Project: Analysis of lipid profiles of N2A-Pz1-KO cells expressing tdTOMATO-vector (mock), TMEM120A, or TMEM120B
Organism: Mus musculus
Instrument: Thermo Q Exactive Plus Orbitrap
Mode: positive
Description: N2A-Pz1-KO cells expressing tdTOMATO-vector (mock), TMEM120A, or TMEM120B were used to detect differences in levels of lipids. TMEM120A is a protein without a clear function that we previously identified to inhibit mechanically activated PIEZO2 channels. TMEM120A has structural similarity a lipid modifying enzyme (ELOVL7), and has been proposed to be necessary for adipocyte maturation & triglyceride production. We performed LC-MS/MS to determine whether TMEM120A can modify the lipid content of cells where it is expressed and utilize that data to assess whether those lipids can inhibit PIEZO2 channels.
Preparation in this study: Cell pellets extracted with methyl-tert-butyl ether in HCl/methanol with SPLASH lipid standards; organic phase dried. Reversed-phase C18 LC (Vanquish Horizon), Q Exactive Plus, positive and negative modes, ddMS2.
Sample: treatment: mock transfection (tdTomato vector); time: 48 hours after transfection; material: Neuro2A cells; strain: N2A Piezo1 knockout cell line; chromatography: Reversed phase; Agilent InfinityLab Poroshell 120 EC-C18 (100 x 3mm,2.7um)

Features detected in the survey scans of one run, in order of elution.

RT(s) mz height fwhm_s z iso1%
730 395.366 2.7e5 11 1 32
730 393.333 1.7e5 13 - -
730 819.337 1.2e5 39 - -
730 586.383 8.8e4 14 - -
730 341.244 3.0e5 11 - -
730 405.299 1.8e5 22 - -
730 396.394 1.6e5 7 - -
730 371.351 1.5e5 11 - -
730 382.367 1.3e5 9 - -
730 797.265 1.1e5 15 - -
730 443.387 9.8e4 14 - -
730 541.529 9.8e4 12 1 40
730 706.537 9.5e4 18 1 51
730 685.910 9.2e4 7 2 67
730 402.393 7.5e4 24 - -
731 744.513 5.7e5 9 - -
731 317.244 5.0e5 9 1 21
731 461.398 4.6e5 12 1 32
731 400.378 3.5e5 11 1 28
731 388.378 2.4e5 12 - -
731 798.561 1.4e5 15 1 52
731 437.287 1.4e5 15 - -
731 509.396 1.3e5 10 1 44
731 750.527 9.3e4 16 - -
731 596.560 8.5e4 11 - -
731 813.544 8.4e4 12 1 79
731 562.407 7.8e4 7 - -
731 776.579 5.5e5 15 1 50
731 369.383 5.4e5 12 1 31
731 388.358 3.3e5 6 1 30
731 769.497 2.9e5 13 1 50
731 334.307 2.8e5 14 1 28
731 515.406 2.1e5 7 1 34
731 422.360 1.8e5 9 - -
731 360.346 1.7e5 12 - -
731 729.505 1.7e5 13 - -
731 876.289 1.5e5 20 - -
731 638.570 1.5e5 10 1 46
731 355.368 1.1e5 9 - -
731 395.351 1.1e5 13 - -
731 387.362 8.5e4 6 - -
731 786.525 8.4e4 7 1 58
732 697.657 4.4e5 6 1 41
732 504.440 4.2e5 12 1 35
732 393.314 4.1e5 6 1 22
732 747.516 3.4e5 15 1 43
732 796.261 3.0e5 15 - -
732 738.563 1.5e5 15 1 46
732 407.312 1.4e5 10 - -
732 393.369 1.2e5 11 - -
732 780.574 9.5e4 14 - -
732 532.472 8.7e4 9 - -
732 377.340 8.4e4 10 - -
732 392.317 8.1e4 8 - -
733 375.156 3.8e5 15 - -
733 745.517 2.4e5 9 - -
733 376.297 2.4e5 11 1 38
733 314.305 1.6e5 12 - -
733 812.541 1.6e5 12 - -
733 423.362 1.1e5 10 - -
733 818.589 1.1e5 17 1 48
733 409.237 1.1e5 17 - -
733 523.299 1.1e5 12 - -
733 760.546 9.3e4 12 - -
733 373.273 8.1e4 23 - -
733 459.276 7.9e4 12 - -
733 365.135 2.5e5 17 - -
733 321.315 2.3e5 12 - -
733 752.506 2.0e5 22 - -
733 387.346 1.6e5 11 - -
733 385.330 1.3e5 15 - -
733 552.425 1.2e5 11 - -
733 730.509 8.6e4 10 - -
733 582.435 7.8e4 8 - -
733 427.281 7.7e4 11 - -
734 676.490 6.0e5 14 1 41
734 337.104 2.2e5 16 - -
734 774.563 1.4e5 10 1 43
734 928.574 1.1e5 20 - -
734 404.373 2.2e5 10 1 28
734 810.511 1.5e5 12 - -
734 352.320 1.3e5 12 - -
734 470.383 1.2e5 10 - -
734 778.522 9.5e4 17 1 61
734 788.542 9.1e4 17 - -
734 459.325 8.7e4 23 - -
734 661.526 8.1e4 10 - -
734 802.595 7.7e4 33 - -
734 428.890 7.4e4 20 - -
735 425.359 1.0e5 11 - -
735 753.509 8.8e4 35 - -
735 854.537 3.1e5 34 1 51
735 802.651 8.9e4 9 - -
735 417.299 7.5e4 15 - -
735 456.404 7.5e4 11 - -
736 420.404 3.6e5 9 1 24
736 383.315 2.5e5 12 1 29
736 526.461 2.4e5 16 - -
736 385.345 1.0e5 14 - -
736 363.286 9.8e4 7 - -
736 680.521 9.1e4 10 - -
736 366.138 8.2e4 16 - -
736 536.443 7.7e4 13 - -
736 365.302 4.7e5 13 - -
736 363.308 3.0e5 10 - -
736 840.559 1.4e5 13 - -
736 367.356 1.4e5 13 - -
736 875.276 1.3e5 20 - -
736 368.263 9.5e4 13 - -
736 481.292 8.1e4 9 - -
736 776.542 7.4e4 12 - -
737 826.542 2.6e5 14 - -
737 409.328 1.9e5 14 - -
737 698.472 1.7e5 12 - -
737 831.498 1.4e5 18 1 37
737 712.511 1.1e5 9 1 50
737 385.273 1.0e5 15 - -
737 494.456 8.9e4 13 - -
737 770.529 2.0e5 10 1 61
737 384.383 1.1e5 11 - -
737 594.448 8.1e4 11 - -
737 467.372 7.5e4 10 - -
738 367.260 2.0e5 9 - -
738 474.378 1.7e5 12 1 35
738 939.594 1.5e5 9 1 58
738 366.305 1.2e5 14 - -
738 304.260 1.1e5 12 - -
738 758.284 1.1e5 23 - -
738 376.159 9.0e4 17 - -
738 560.451 8.4e4 11 - -
738 355.320 8.1e4 16 - -
738 896.255 1.4e5 13 1 40
739 839.561 3.8e5 13 - -
739 489.397 2.8e5 12 1 18
739 566.453 2.2e5 12 - -
739 904.551 2.2e5 16 - -
739 821.531 1.8e5 15 1 56
739 576.483 1.5e5 11 1 34
739 411.245 1.2e5 17 - -
739 368.351 9.8e4 9 - -
739 345.278 9.1e4 9 - -
739 750.551 8.6e4 10 - -
739 530.441 5.3e5 17 1 33
739 827.546 1.2e5 13 - -
740 549.487 4.4e5 13 1 42
740 544.456 2.3e5 15 1 32
740 430.388 2.2e5 15 - -
740 618.472 1.5e5 12 - -
740 843.513 2.5e5 17 1 65
740 721.500 1.2e5 13 - -
740 337.273 8.5e4 15 - -
741 874.273 4.1e5 24 - -
741 743.482 1.8e5 11 1 46
741 773.532 1.3e5 15 - -
741 738.527 4.8e5 13 - -
741 900.558 2.6e5 17 1 49
741 756.477 2.0e5 11 - -
741 516.425 1.6e5 17 - -
741 413.362 1.2e5 12 - -
741 527.465 8.6e4 18 - -
741 664.586 8.4e4 11 - -
741 726.506 7.9e4 15 - -
741 524.503 7.9e4 11 - -
742 379.317 3.0e5 8 1 24
742 435.344 1.2e5 12 - -
742 905.514 8.3e4 23 1 61
742 431.392 7.5e4 8 - -
742 417.335 8.2e4 37 - -
743 735.499 3.5e5 14 - -
743 879.495 1.2e5 9 - -
743 642.435 9.6e4 10 - -
743 757.481 8.1e4 11 - -
743 339.325 4.1e5 11 1 24
743 355.258 1.5e5 9 - -
743 623.503 7.6e4 25 - -
744 857.513 4.8e5 12 1 46
744 905.554 1.2e5 17 - -
744 715.402 1.1e5 7 - -
744 409.309 1.1e5 8 - -
744 796.517 7.9e4 17 - -
744 410.317 3.4e5 9 1 16
744 600.506 2.3e5 11 - -
744 381.333 1.0e5 10 - -
744 903.496 9.6e4 8 1 54
744 859.604 8.9e4 10 1 61
744 602.498 8.7e4 17 - -
744 755.521 8.6e4 16 1 57
745 881.514 4.7e5 9 1 49
745 859.532 3.7e5 12 1 60
745 376.378 2.1e5 10 1 21
745 803.521 2.1e5 25 1 32
745 359.351 1.4e5 10 1 27
745 429.355 8.9e4 10 - -
745 343.260 8.0e4 17 - -
745 703.909 2.3e5 6 2 79
745 714.900 1.7e5 6 - -
745 795.513 1.5e5 15 - -
745 477.368 1.2e5 19 - -
745 330.327 1.2e5 11 - -
745 961.378 8.9e4 34 - -
746 599.502 5.0e5 12 - -
746 411.326 2.9e5 9 1 31
747 883.572 6.4e5 26 - -
747 847.602 4.2e5 11 1 47
747 428.351 3.1e5 10 - -
747 723.516 9.6e4 11 1 48
747 809.514 2.9e5 12 - -
747 830.575 2.5e5 10 1 42
747 782.492 1.3e5 16 - -
747 612.582 1.0e5 11 - -
748 338.305 4.9e5 17 1 21
748 638.474 3.3e5 13 1 43
749 313.273 3.9e5 15 - -
749 926.574 3.8e5 12 - -
749 761.514 3.5e5 14 1 16
749 649.518 1.2e5 10 - -
749 931.530 1.1e5 9 1 60
749 830.493 1.0e5 10 - -
749 640.586 6.7e5 12 1 44
749 771.513 4.6e5 13 1 47
749 702.505 4.1e5 21 - -
749 784.511 3.9e5 14 1 51
749 523.471 1.7e5 13 - -
749 952.574 9.2e4 24 - -
749 783.496 7.9e4 16 - -
749 751.566 7.7e4 11 - -
750 808.511 4.9e5 13 - -
750 591.378 3.3e5 7 2 75
750 1181.750 2.3e5 10 1 67
750 522.442 1.8e5 19 - -
750 717.553 1.5e5 12 - -
750 602.369 1.4e5 8 2 73
750 890.655 1.3e5 8 - -
750 788.544 8.6e4 8 - -
750 681.505 7.5e4 5 - -
750 927.577 2.2e5 11 - -
751 929.511 2.2e5 8 1 46
751 762.563 1.3e5 12 - -
751 314.276 9.1e4 18 - -
751 791.306 2.6e5 31 1 34
751 756.558 2.0e5 12 - -
751 548.503 9.8e4 9 - -
752 722.495 1.5e5 11 - -
752 647.421 9.2e4 7 - -
752 793.496 7.6e4 11 - -
752 835.531 4.7e5 23 - -
752 450.357 2.0e5 22 - -
752 884.575 2.0e5 25 - -
752 466.379 8.7e4 23 - -
752 592.382 8.6e4 8 - -
752 782.589 8.1e4 11 - -
752 817.577 8.1e4 23 - -
752 642.593 7.6e4 11 - -
753 705.926 3.8e5 9 2 80
753 697.524 3.5e5 12 1 42
753 840.573 1.4e5 20 1 65
753 758.580 1.4e5 10 - -
753 445.367 8.9e4 9 - -
753 569.540 8.8e4 11 - -
753 751.538 8.8e4 14 - -
753 823.602 8.3e4 10 - -
753 731.521 3.2e5 14 1 45
753 703.509 1.7e5 20 1 26
753 786.630 1.5e5 10 1 48
754 742.560 5.8e5 10 1 46
754 834.527 5.0e5 14 - -
754 755.555 4.7e5 11 - -
754 802.519 3.2e5 21 - -
754 536.503 1.4e5 12 1 35
754 416.409 1.3e5 13 - -
754 379.356 1.1e5 12 - -
754 626.214 1.0e5 12 1 54
754 762.598 9.2e4 12 - -
754 723.499 7.8e4 9 - -
754 399.389 7.7e4 10 - -
754 340.292 5.1e5 15 1 14
754 791.561 3.3e5 15 - -
755 572.553 1.2e5 9 - -
755 622.503 1.0e5 13 - -
755 614.883 9.4e4 10 - -
755 534.487 8.3e4 10 - -
756 398.385 4.7e5 11 - -
756 883.529 2.8e5 18 1 57
756 321.278 1.4e5 19 - -
756 828.557 1.4e5 11 - -
756 867.576 9.3e4 17 - -
756 713.509 9.0e4 15 - -
756 752.539 8.2e4 18 - -
756 647.463 7.9e4 13 - -
756 630.446 4.1e5 11 - -
756 761.592 2.3e5 11 - -
756 819.511 1.8e5 13 1 38
756 628.456 1.4e5 11 1 54
756 388.320 1.0e5 8 - -
756 442.388 7.4e4 17 - -
757 552.497 2.6e5 10 1 42
757 393.333 2.3e5 11 - -
757 665.494 1.9e5 12 1 24
757 702.493 1.9e5 9 - -
757 930.590 1.8e5 14 1 45
757 669.445 1.0e5 11 - -
757 856.508 8.0e4 12 - -
757 443.387 7.8e4 10 - -
757 849.546 7.4e4 13 - -
757 431.178 5.0e5 12 1 28
757 716.521 3.1e5 21 - -
757 777.553 2.6e5 13 1 48
757 748.510 1.5e5 12 - -
757 891.577 1.2e5 15 - -
758 720.516 1.8e5 14 - -
758 487.375 1.4e5 11 1 47
758 614.381 1.2e5 8 - -
758 812.536 1.2e5 13 - -
758 408.310 8.0e4 11 - -
758 876.667 7.6e4 16 1 74
758 636.591 1.8e5 12 1 53
758 631.449 1.4e5 10 - -
758 814.558 1.2e5 13 - -
758 510.451 1.2e5 11 - -
758 828.535 8.5e4 18 - -
759 433.330 4.6e5 19 1 40
759 845.552 3.5e5 11 1 50
759 461.398 3.3e5 11 1 38
759 399.346 3.2e5 12 1 25
759 383.330 2.9e5 13 1 31
759 585.523 1.3e5 10 1 53
759 589.518 1.2e5 11 - -
759 355.335 1.1e5 17 - -
759 867.534 1.0e5 9 - -
759 604.386 9.5e4 9 - -
759 736.511 8.9e4 19 - -
759 738.563 5.5e5 13 1 40
759 664.490 4.4e5 15 - -
759 602.521 2.4e5 18 - -
759 532.472 2.4e5 9 1 37
759 740.528 1.6e5 5 - -
759 840.522 1.3e5 17 - -
759 566.513 1.3e5 12 - -
759 699.926 1.2e5 5 2 74
759 862.578 8.9e4 11 1 52
759 656.462 8.2e4 9 - -
760 862.551 2.1e5 17 - -
760 423.361 1.7e5 12 - -
760 725.546 1.2e5 7 - -
760 560.503 7.7e4 12 - -
761 811.530 3.5e5 17 - -
761 704.566 1.5e5 3 - -
761 833.512 9.6e4 11 - -
761 421.328 8.5e4 8 - -
761 483.419 7.5e4 11 - -
762 601.518 6.0e5 17 - -
762 879.577 5.4e5 18 - -
762 861.548 3.8e5 17 - -
762 551.503 2.9e5 11 - -
762 654.602 1.6e5 10 1 41
762 808.558 1.3e5 10 - -
762 832.508 9.4e4 10 - -
762 822.527 8.6e4 12 - -
762 723.539 6.5e5 9 1 43
762 810.526 6.1e5 32 - -
762 566.417 4.9e5 11 1 31
762 635.483 3.2e5 15 - -
762 522.464 3.1e5 10 - -
762 624.591 2.8e5 11 1 47
762 740.543 2.4e5 9 1 45
762 602.549 1.0e5 14 - -
762 862.651 1.0e5 26 - -
762 821.552 1.0e5 15 - -
762 801.564 9.4e4 6 - -
762 354.284 7.5e4 7 - -
763 435.359 3.1e5 11 1 33
763 739.525 3.0e5 12 - -
763 537.483 1.3e5 9 - -
764 786.526 5.2e5 22 1 51
764 611.538 2.2e5 12 1 48
764 916.589 1.3e5 10 1 54
764 823.545 1.1e5 13 - -
764 745.498 8.9e4 5 - -
764 344.157 8.8e4 4 - -
764 796.568 7.5e4 6 - -
764 871.568 6.3e5 13 1 50
764 536.479 4.1e5 10 - -
764 888.594 1.9e5 9 - -
764 893.550 1.7e5 6 1 50
764 533.857 9.1e4 7 - -
764 723.516 9.0e4 10 - -
765 364.320 5.1e5 10 1 26
765 1087.684 1.5e5 9 - -
765 395.349 1.1e5 7 - -
765 552.507 9.7e4 10 - -
765 344.294 9.1e4 6 - -
765 352.357 8.0e4 9 - -
765 636.459 7.8e4 10 - -
765 807.556 5.4e5 24 - -
765 818.589 3.6e5 16 - -
765 390.393 2.9e5 10 1 30
765 1065.702 2.7e5 10 1 60
765 690.506 2.5e5 16 - -
765 774.526 1.2e5 12 - -
765 636.486 9.6e4 11 - -
